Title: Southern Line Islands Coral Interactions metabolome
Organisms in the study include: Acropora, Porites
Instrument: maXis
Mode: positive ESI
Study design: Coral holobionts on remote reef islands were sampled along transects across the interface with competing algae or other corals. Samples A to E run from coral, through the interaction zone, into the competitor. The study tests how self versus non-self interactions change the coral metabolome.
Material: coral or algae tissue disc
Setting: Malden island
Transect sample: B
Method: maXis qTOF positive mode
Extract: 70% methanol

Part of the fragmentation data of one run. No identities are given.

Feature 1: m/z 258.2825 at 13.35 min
158.927	100
186.038	71
119.088	60
244.819	54
134.037	53
123.963	52
206.051	52
136.931	51
157.100	51
221.928	51
168.914	49
111.048	48
143.954	48
169.018	48
207.941	48
130.935	46
169.909	46
170.964	46
187.905	45
182.934	44
161.959	43
174.948	43
225.895	43
140.923	41
154.893	41
236.939	40
146.964	39
176.936	39
134.974	38
178.921	38
180.940	38
204.976	38
185.054	37
216.940	36
127.011	35
139.013	35

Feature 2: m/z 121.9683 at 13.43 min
107.072	100
121.968	94
105.073	71
107.102	51
105.958	30

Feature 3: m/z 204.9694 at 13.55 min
138.966	100
145.928	46
102.968	44
187.022	42
156.970	37
162.129	35
198.957	34
140.972	33
115.963	32
124.954	30
167.915	29
158.931	24
151.964	19
184.959	18
190.803	13
192.887	10

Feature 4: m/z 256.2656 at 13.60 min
234.943	100
114.980	74
108.041	62
201.918	56
161.066	51
190.954	50
177.914	48
133.096	47
185.934	47
183.912	46
192.911	46
210.117	46
216.943	46
156.980	45
203.940	45
133.914	44
170.967	44
252.939	44
167.918	43
193.936	40
191.144	35
174.987	34
194.949	34
198.913	33
80.044	32
191.053	32
200.927	32
199.921	31
126.093	28
66.896	6
240.096	5

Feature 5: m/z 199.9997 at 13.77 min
176.976	100
140.957	75
174.981	75
156.967	53
57.914	44
125.000	39
134.948	38
149.985	38
120.953	37
142.950	37
122.950	35
139.955	33
116.971	31
114.948	30
117.931	30
138.959	30
157.972	30
52.968	29
128.986	29
116.928	26
158.973	26
131.950	26
162.943	24
175.971	22
134.879	21
129.069	15
174.829	8
140.151	7

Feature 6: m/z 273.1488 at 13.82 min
234.951	100
100.078	40
121.099	37
216.943	37
198.932	37
163.905	34
136.930	32
204.933	28
170.964	27
183.951	26
194.943	26
158.889	25
154.930	24
217.938	24
101.972	24
109.068	24
136.095	24
187.992	21
248.815	19
247.975	5

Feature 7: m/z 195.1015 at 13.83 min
138.953	100
156.964	62
116.931	40
120.959	39
166.957	35
174.968	34
152.952	32
134.941	29
174.975	29
140.911	27
91.053	26
161.906	25
160.910	24
140.849	22

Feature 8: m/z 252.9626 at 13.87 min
234.944	100
183.909	78
206.932	53
136.925	49
109.105	46
198.929	46
187.918	44
194.915	44
165.901	43
215.029	43
123.098	42
216.125	42
149.097	41
235.938	40
193.077	39
207.029	39
209.949	38
184.980	37
189.006	37
208.947	37
236.956	37
108.997	36
193.927	36
227.918	36
217.922	35
252.961	35
133.008	34
227.957	34
238.145	34
160.004	33
195.911	29
214.930	29
189.164	24
213.919	23
232.924	20
228.953	8

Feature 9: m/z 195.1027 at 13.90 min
138.954	100
76.059	37
156.958	36
136.921	36
119.049	34
116.933	33
174.981	32
192.983	32
142.026	30
134.937	27
141.962	27
123.965	27
154.902	24
120.950	17
111.980	14
